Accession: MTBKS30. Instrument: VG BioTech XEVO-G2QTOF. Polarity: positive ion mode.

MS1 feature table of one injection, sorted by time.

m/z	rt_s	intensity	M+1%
225.150	226	5.5e2	-
245.138	226	4.9e2	-
137.095	226	4.9e2	-
145.050	227	1.3e3	-
427.146	227	6.3e2	-
689.290	227	5.4e2	-
179.071	227	5.4e2	-
191.144	227	5.2e2	-
842.282	227	5.0e2	-
1099.390	227	4.9e2	-
1099.438	227	1.0e3	-
217.069	227	7.0e2	-
85.028	227	5.1e2	-
241.071	227	8.9e2	-
127.039	227	8.8e2	-
612.172	227	6.3e2	-
414.163	227	5.7e2	-
233.138	227	6.9e2	-
422.149	227	5.1e2	-
1099.418	227	1.3e3	-
417.169	227	1.2e3	-
441.252	227	6.5e2	-
620.253	227	4.7e2	44
339.107	227	1.4e3	-
217.072	227	8.3e2	-
435.145	227	6.7e2	-
165.053	227	5.7e2	-
359.174	228	6.6e2	-
590.194	228	4.9e2	-
590.187	228	7.4e2	46
359.169	228	1.3e3	-
517.131	228	7.4e2	-
793.253	228	7.3e2	-
401.159	228	4.6e2	26
355.102	228	7.9e2	-
481.181	229	5.6e2	-
263.149	229	4.6e2	-
582.330	229	5.4e2	-
590.199	229	5.4e2	-
705.221	229	5.2e2	-
189.127	229	6.5e2	-
987.311	229	6.5e2	54
283.062	229	6.0e2	-
210.156	229	5.2e2	-
483.296	229	4.8e2	-
602.246	230	8.8e2	35
533.260	230	1.4e3	26
1043.398	230	1.6e3	55
986.311	230	1.3e3	-
624.264	230	1.1e3	-
836.301	230	5.0e2	-
446.182	230	7.3e2	41
666.221	230	7.0e2	-
980.392	231	6.9e2	-
837.292	231	6.0e2	-
624.273	231	1.1e3	-
227.118	231	1.1e3	-
602.236	231	9.9e2	-
604.248	231	7.0e2	-
631.220	231	5.7e2	-
1035.414	231	1.2e3	-
387.200	231	5.2e2	-
1036.402	231	6.4e2	-
1042.415	231	8.5e2	-
1164.358	231	5.4e2	-
1095.399	231	4.7e2	-
226.152	231	4.6e2	-
602.245	231	1.1e3	-
836.284	231	6.5e2	-
1094.374	231	4.9e2	-
301.626	232	8.8e2	43
604.259	232	8.3e2	-
1036.418	232	1.1e3	-
1093.388	232	8.0e2	66
980.397	232	7.4e2	-
631.175	232	5.1e2	-
1037.422	232	5.6e2	74
834.274	232	1.4e3	-
573.275	232	1.3e3	-
602.239	232	7.1e2	-
1002.307	232	8.0e2	44
624.288	232	5.5e2	-
1036.440	233	4.6e2	-
650.153	233	4.8e2	-
652.198	233	7.2e2	-
623.262	233	7.0e2	-
1043.409	233	4.6e2	-
623.278	233	8.1e2	-
633.227	233	4.9e2	63
1017.352	233	1.3e3	-
1298.435	233	8.6e2	-
1123.427	233	6.5e2	-
1036.400	234	7.8e2	-
968.348	234	1.4e3	-
622.276	234	1.1e3	-
1259.355	234	8.0e2	-
834.293	234	6.3e2	60
969.333	234	5.6e2	-
649.122	234	4.5e2	-
649.155	234	8.6e2	-
